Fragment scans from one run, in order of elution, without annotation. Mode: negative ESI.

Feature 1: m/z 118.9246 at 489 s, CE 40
[89.952] 1
[99.926] 2
[101.924] 9
[101.931] 1
[102.930] 1
[117.139] 1
[118.925] 100

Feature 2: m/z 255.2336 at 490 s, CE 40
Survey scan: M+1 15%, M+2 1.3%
[63.808] 1
[255.234] 100

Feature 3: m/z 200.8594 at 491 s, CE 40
[59.014] 16
[99.926] 100
[100.926] 4
[200.860] 67

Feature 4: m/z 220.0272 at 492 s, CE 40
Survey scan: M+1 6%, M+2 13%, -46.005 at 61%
[58.194] 10
[69.127] 11
[75.364] 10
[99.246] 11
[220.027] 100

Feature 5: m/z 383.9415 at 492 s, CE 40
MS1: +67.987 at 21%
[59.014] 100
[80.974] 29
[114.892] 27
[172.964] 23
[235.974] 47
[302.283] 37
[382.046] 23

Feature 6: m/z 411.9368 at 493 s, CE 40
[59.014] 100
[105.104] 27
[181.823] 32
[202.987] 32
[235.975] 88
[302.281] 41

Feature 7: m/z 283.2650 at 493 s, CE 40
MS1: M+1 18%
[283.172] 1
[283.265] 100
[283.339] 1

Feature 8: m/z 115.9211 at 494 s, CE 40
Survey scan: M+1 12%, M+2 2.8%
[99.926] 42
[100.926] 1
[115.921] 100

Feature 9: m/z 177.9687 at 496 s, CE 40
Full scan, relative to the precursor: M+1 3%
[59.014] 100
[90.924] 5
[91.932] 2

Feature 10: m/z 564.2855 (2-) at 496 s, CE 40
[104.839] 100
[124.318] 85
[148.561] 77
[158.514] 80
[213.977] 87
[390.000] 91
[609.782] 98
[964.341] 96

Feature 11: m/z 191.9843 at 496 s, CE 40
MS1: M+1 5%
[58.761] 2
[59.014] 100
[107.927] 6

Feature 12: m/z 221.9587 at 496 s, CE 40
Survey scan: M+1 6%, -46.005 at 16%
[59.014] 100
[138.058] 15
[177.969] 75

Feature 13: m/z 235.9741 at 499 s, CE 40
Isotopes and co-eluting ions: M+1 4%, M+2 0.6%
[59.014] 100
[191.984] 8
[208.951] 3
[235.974] 4

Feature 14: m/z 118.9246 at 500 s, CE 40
[96.919] 1
[99.926] 2
[101.924] 8
[118.925] 100

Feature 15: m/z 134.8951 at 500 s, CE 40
[99.926] 6
[129.908] 1
[134.895] 100

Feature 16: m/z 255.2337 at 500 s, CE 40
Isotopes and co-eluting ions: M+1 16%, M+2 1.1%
[255.156] 1
[255.168] 1
[255.234] 100
[255.296] 1

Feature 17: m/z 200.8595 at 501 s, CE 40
[59.014] 14
[99.926] 100
[100.926] 4
[200.860] 66

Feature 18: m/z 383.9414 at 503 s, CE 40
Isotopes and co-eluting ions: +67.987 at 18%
[51.897] 18
[59.014] 100
[119.055] 19
[139.146] 19
[162.834] 19
[207.980] 26
[235.972] 37
[302.287] 22

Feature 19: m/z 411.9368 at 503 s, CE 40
[59.014] 100
[211.186] 26
[220.164] 27
[235.974] 57
[255.710] 27
[258.162] 27
[302.272] 31

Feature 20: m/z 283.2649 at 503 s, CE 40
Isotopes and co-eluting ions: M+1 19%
[70.815] 1
[283.265] 100

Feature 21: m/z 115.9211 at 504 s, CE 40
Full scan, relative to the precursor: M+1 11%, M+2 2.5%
[99.926] 41
[100.926] 1
[115.921] 100

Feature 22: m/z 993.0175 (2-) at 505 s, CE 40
[764.181] 59
[970.991] 100
[971.506] 85
[993.025] 84

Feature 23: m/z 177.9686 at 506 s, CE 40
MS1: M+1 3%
[59.014] 100
[89.992] 2
[90.924] 4
[91.932] 3
[119.915] 2
[151.954] 3
[172.958] 2

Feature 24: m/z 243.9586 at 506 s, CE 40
[94.936] 11
[95.090] 9
[103.139] 13
[123.832] 9
[136.017] 12
[141.929] 23
[142.925] 100
[143.926] 12
[197.104] 10
[243.959] 46

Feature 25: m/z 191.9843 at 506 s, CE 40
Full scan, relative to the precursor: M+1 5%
[59.014] 100
[107.927] 6

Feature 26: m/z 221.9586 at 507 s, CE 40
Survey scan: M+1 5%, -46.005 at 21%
[59.014] 100
[144.166] 20
[177.969] 55

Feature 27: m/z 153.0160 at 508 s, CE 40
[56.873] 9
[71.868] 8
[78.676] 9
[97.854] 10
[133.010] 100
[153.017] 25

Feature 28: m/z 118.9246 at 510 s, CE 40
[66.047] 1
[101.924] 7
[101.931] 2
[102.034] 1
[118.925] 100

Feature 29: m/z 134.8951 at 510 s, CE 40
[93.035] 1
[99.926] 6
[117.919] 1
[134.895] 100

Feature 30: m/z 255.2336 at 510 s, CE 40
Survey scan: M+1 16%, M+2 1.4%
[212.948] 1
[255.234] 100

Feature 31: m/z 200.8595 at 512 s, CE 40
[59.014] 13
[99.926] 100
[100.926] 3
[200.860] 70

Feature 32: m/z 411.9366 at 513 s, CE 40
[53.912] 35
[59.014] 100
[127.948] 34
[235.974] 55
[272.935] 39
[302.291] 50

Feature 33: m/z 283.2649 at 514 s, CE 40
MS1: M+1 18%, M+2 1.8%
[283.189] 1
[283.265] 100
[283.362] 1

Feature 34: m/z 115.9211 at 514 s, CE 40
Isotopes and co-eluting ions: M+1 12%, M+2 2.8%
[99.926] 42
[100.926] 1
[115.921] 100

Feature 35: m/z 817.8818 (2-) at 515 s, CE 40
[172.956] 46
[181.613] 52
[222.607] 48
[225.779] 51
[306.086] 49
[530.497] 54
[571.105] 52
[663.926] 50
[817.886] 100
[1204.276] 60

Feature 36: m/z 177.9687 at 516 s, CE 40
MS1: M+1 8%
[59.014] 100
[86.901] 2
[90.924] 5
[150.935] 2
[151.952] 3

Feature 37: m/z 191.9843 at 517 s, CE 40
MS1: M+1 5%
[59.014] 100
[107.927] 4
[191.986] 2

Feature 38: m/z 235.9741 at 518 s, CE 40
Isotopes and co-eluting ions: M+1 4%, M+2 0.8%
[59.014] 100
[191.984] 8
[208.951] 3
[235.974] 5

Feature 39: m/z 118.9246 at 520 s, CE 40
[51.973] 1
[59.004] 1
[80.908] 1
[92.056] 1
[99.926] 2
[101.924] 8
[101.931] 2
[118.925] 100

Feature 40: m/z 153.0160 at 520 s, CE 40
[91.104] 7
[129.921] 9
[133.010] 100
[153.017] 11

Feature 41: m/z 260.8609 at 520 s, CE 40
[129.021] 31
[130.018] 95
[131.014] 31
[142.926] 100
[217.035] 14
[242.850] 37
[242.893] 14
[243.031] 20
[244.130] 15
[260.861] 36

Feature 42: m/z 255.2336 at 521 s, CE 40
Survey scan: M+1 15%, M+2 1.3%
[63.808] 1
[255.234] 100

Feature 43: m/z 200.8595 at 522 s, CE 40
[59.014] 14
[99.926] 100
[100.926] 3
[200.860] 72

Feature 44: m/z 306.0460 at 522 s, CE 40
[83.865] 100
[179.022] 95

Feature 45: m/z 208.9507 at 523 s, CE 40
[59.014] 55
[73.081] 28
[129.924] 27
[178.911] 100
[208.951] 73

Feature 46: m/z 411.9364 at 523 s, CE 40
[59.014] 100
[74.879] 37
[91.055] 35
[199.890] 38
[235.975] 57

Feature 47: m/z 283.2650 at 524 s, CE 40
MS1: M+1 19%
[283.173] 1
[283.265] 100
[283.322] 1
[283.339] 1

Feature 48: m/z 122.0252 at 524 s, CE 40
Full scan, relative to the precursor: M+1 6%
[63.019] 10
[66.032] 9
[66.035] 43
[94.030] 98
[122.025] 100

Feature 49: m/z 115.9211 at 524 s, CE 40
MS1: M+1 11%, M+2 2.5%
[99.926] 41
[100.926] 1
[115.921] 100

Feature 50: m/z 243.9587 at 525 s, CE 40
[141.929] 41
[142.925] 100
[143.926] 18
[155.083] 11
[167.929] 12
[243.959] 42

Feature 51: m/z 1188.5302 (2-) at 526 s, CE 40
[227.093] 50
[331.786] 52
[582.100] 55
[1157.527] 57
[1180.518] 100
[1188.526] 71

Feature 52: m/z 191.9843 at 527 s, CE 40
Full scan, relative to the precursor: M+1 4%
[59.014] 100
[72.948] 2
[99.926] 2
[107.927] 5
[124.928] 2

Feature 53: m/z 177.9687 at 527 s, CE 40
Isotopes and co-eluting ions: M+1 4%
[59.014] 100
[90.924] 3
[91.932] 3
[121.852] 2
[157.821] 2
[177.967] 3

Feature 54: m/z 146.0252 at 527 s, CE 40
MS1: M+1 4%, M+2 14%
[85.782] 8
[146.025] 100

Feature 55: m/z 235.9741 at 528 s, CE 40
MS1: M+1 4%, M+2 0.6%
[59.014] 100
[191.984] 8
[208.951] 3
[235.974] 5

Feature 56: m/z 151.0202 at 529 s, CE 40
[89.078] 12
[118.900] 20
[123.046] 13
[131.015] 100
[132.013] 24
[136.017] 50

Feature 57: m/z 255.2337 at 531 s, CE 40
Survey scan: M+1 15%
[255.171] 1
[255.234] 100
[255.300] 1
[255.309] 1

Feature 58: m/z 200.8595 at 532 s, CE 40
[59.014] 12
[99.926] 100
[100.926] 4
[200.860] 73

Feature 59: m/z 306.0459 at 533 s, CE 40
[128.414] 82
[131.014] 100
[140.614] 80
[224.020] 80

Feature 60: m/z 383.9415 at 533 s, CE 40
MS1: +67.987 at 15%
[59.014] 100
[132.163] 19
[139.030] 17
[207.978] 25
[235.975] 42

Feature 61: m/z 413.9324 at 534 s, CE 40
[51.911] 67
[166.109] 62
[302.276] 75
[302.309] 100

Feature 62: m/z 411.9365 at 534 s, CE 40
[59.014] 100
[102.916] 54
[192.092] 65
[235.973] 82
[294.043] 73
[341.310] 61

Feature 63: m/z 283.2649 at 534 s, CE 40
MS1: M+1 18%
[283.164] 1
[283.192] 1
[283.265] 100
[283.342] 1
[283.356] 1

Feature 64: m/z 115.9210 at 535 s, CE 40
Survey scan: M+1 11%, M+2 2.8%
[99.926] 42
[100.926] 1
[115.921] 100

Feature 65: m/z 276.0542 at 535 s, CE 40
[99.943] 53
[130.018] 99
[131.014] 83
[276.057] 100

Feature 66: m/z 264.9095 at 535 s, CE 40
[133.010] 48
[142.925] 100
[160.880] 16
[179.857] 15
[220.905] 22
[221.023] 17
[264.910] 76

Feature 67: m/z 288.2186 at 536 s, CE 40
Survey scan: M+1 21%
[59.014] 33
[61.245] 16
[82.424] 15
[91.423] 16
[96.175] 16
[96.556] 15
[288.219] 100

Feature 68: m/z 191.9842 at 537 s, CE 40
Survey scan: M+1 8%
[50.922] 2
[59.014] 100
[90.923] 2
[107.927] 6

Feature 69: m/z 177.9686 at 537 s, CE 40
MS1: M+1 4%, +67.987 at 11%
[59.014] 100
[84.997] 3
[90.924] 4
[91.931] 3
[96.890] 2

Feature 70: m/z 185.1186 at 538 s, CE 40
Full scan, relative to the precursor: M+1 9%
[99.926] 38
[185.119] 100

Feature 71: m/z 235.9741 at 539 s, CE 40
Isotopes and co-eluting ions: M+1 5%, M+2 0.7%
[59.014] 100
[191.984] 8
[208.951] 3
[235.974] 5

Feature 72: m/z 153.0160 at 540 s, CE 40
[79.053] 5
[80.964] 6
[125.139] 6
[129.058] 6
[133.010] 100
[153.017] 18

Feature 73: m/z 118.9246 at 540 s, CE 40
[50.929] 1
[99.926] 2
[100.926] 1
[101.924] 7
[101.931] 1
[118.925] 100

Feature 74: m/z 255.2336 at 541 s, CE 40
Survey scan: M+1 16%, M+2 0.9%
[63.808] 1
[255.234] 100

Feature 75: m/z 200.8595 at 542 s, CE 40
[59.014] 10
[99.926] 100
[100.926] 4
[200.860] 71

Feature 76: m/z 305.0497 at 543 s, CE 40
[87.807] 80
[129.919] 96
[140.942] 100

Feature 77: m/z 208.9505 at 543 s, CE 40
[59.014] 36
[78.971] 17
[82.082] 17
[101.131] 18
[107.927] 27
[178.911] 100
[208.951] 48

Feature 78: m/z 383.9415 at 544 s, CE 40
[59.014] 100
[92.114] 16
[128.074] 17
[235.974] 45
[349.041] 17
[366.119] 20
[379.446] 19

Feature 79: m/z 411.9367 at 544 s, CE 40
[58.111] 31
[59.014] 100
[65.320] 28
[85.499] 26
[126.535] 30
[148.773] 29
[235.974] 58
[244.476] 30
[302.310] 32

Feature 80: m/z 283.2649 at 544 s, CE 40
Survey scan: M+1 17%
[70.815] 1
[283.265] 100

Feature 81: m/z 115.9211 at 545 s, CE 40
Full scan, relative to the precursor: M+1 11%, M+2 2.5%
[99.926] 40
[100.926] 1
[115.921] 100

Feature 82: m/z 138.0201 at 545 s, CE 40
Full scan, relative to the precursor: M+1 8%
[108.022] 67
[138.020] 100

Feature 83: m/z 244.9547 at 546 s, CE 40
[131.944] 4
[142.925] 100
[143.926] 7
[154.948] 4
[226.855] 5
[244.955] 57

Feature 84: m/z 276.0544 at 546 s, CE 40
[130.018] 100
[131.014] 96
[220.074] 71
[276.054] 50

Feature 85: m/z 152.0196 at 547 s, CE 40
[132.013] 100
[133.010] 41
[152.020] 18

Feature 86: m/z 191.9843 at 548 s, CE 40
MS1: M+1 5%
[59.014] 100
[107.927] 7
[114.173] 2

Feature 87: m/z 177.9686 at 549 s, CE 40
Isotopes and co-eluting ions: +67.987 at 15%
[59.014] 100
[90.924] 5
[91.922] 3
[129.911] 2

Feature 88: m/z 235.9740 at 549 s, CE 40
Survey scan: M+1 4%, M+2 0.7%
[59.014] 100
[191.984] 8
[208.951] 3
[235.974] 5

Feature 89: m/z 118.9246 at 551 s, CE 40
[60.909] 1
[99.926] 2
[101.925] 5
[101.931] 1
[102.930] 1
[118.925] 100

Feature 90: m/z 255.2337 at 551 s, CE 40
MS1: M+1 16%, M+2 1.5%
[63.808] 1
[255.234] 100

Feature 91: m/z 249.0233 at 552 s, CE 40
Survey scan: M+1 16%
[51.645] 18
[57.000] 17
[84.256] 20
[84.790] 21
[87.353] 19
[90.219] 21
[108.022] 79
[126.312] 18
[142.437] 18
[249.024] 100

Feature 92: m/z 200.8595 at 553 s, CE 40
[59.014] 12
[99.926] 100
[100.926] 4
[200.860] 69

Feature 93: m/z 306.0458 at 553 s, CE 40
[52.342] 78
[56.633] 81
[58.653] 84
[66.105] 94
[80.902] 78
[90.455] 87
[270.372] 90
[288.037] 100

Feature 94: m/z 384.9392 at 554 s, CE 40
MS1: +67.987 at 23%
[59.014] 100
[77.920] 16
[98.078] 18
[302.283] 47

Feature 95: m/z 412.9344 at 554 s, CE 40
[59.014] 100
[157.910] 62
[177.977] 59
[302.274] 67
[302.307] 75
[341.830] 65
[363.908] 67

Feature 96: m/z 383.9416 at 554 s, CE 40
[59.014] 100
[66.901] 19
[207.980] 27
[235.974] 38

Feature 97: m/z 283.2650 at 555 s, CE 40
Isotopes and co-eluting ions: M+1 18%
[283.191] 1
[283.206] 1
[283.265] 100
[283.343] 1
[283.355] 1

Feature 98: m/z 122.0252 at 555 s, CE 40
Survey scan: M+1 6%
[66.035] 49
[94.030] 100
[122.025] 98

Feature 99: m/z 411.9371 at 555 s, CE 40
[59.014] 100
[62.076] 54
[106.080] 45
[199.032] 42
[234.975] 46
[235.977] 75
[335.880] 43
[395.855] 40

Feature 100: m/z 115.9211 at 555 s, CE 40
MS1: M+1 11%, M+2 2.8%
[99.926] 40
[100.926] 1
[115.921] 100

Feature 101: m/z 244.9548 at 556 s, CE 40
[55.336] 4
[141.801] 5
[142.925] 100
[160.581] 5
[244.955] 49

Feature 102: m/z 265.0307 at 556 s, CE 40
[80.969] 27
[133.009] 100
[139.968] 25
[142.925] 70
[154.175] 24
[220.901] 44

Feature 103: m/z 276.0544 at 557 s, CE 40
[97.074] 45
[129.912] 51
[130.018] 83
[131.015] 100
[197.212] 60
[211.975] 53
[276.056] 59

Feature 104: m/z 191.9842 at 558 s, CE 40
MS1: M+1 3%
[59.014] 100
[64.214] 2
[102.574] 2
[107.927] 7
[130.482] 2
[149.937] 3

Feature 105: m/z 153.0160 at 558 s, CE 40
[51.642] 6
[57.883] 6
[68.162] 6
[74.253] 6
[90.211] 8
[91.136] 6
[111.426] 6
[133.010] 100
[153.016] 23

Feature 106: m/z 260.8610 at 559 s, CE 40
[129.021] 51
[129.907] 8
[130.017] 100
[131.014] 38
[142.926] 65
[217.035] 19
[218.032] 13
[242.850] 20
[243.031] 18
[260.862] 24

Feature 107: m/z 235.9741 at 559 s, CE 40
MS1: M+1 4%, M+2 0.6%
[59.014] 100
[191.984] 8
[208.951] 3
[235.974] 5

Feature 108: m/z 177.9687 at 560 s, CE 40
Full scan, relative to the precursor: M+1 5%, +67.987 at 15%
[54.329] 2
[59.014] 100
[61.836] 3
[90.924] 6
[104.606] 3

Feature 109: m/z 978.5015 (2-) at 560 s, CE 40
[154.018] 23
[302.296] 24
[403.634] 22
[519.616] 27
[660.377] 21
[691.444] 23
[755.007] 23
[978.504] 100
[1003.094] 33
[1128.351] 29

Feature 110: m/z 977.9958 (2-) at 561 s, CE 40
[302.290] 35
[307.587] 28
[969.481] 47
[977.997] 100
[1109.003] 30
[1490.390] 27

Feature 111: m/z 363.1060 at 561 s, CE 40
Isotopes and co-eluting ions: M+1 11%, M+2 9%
[72.075] 38
[129.909] 40
[139.106] 35
[172.948] 41
[194.243] 49
[276.074] 100
[363.104] 73

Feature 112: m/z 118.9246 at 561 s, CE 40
[63.898] 1
[88.893] 1
[99.926] 2
[101.924] 6
[101.931] 1
[118.925] 100

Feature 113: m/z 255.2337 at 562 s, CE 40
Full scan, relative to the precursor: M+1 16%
[63.808] 1
[255.234] 100

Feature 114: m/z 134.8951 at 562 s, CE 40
[80.967] 1
[99.926] 6
[115.986] 1
[134.895] 100

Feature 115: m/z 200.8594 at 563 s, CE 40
[59.014] 11
[99.926] 100
[100.926] 4
[200.860] 66

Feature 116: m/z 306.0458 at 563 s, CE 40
[133.871] 56
[174.025] 100
[187.854] 60
[288.035] 74

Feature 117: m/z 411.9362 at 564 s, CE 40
[55.253] 41
[59.014] 100
[59.554] 34
[90.059] 37
[90.357] 39
[151.543] 43
[258.506] 39

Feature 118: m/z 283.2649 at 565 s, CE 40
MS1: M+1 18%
[70.815] 1
[283.265] 100

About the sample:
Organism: Mus musculus
Acquired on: Thermo Q Exactive HF hybrid Orbitrap
Study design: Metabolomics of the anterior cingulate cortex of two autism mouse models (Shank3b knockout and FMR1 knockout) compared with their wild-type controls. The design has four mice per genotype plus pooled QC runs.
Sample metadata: material: anterior cingulate cortex; genotype: FMR1 knockout; treatment: KO; chromatography: Reversed phase; Thermo Hypersil GOLD aQ (100 x 2.1mm,1.9um); sample source: Anterior Cingulate Cortex
Data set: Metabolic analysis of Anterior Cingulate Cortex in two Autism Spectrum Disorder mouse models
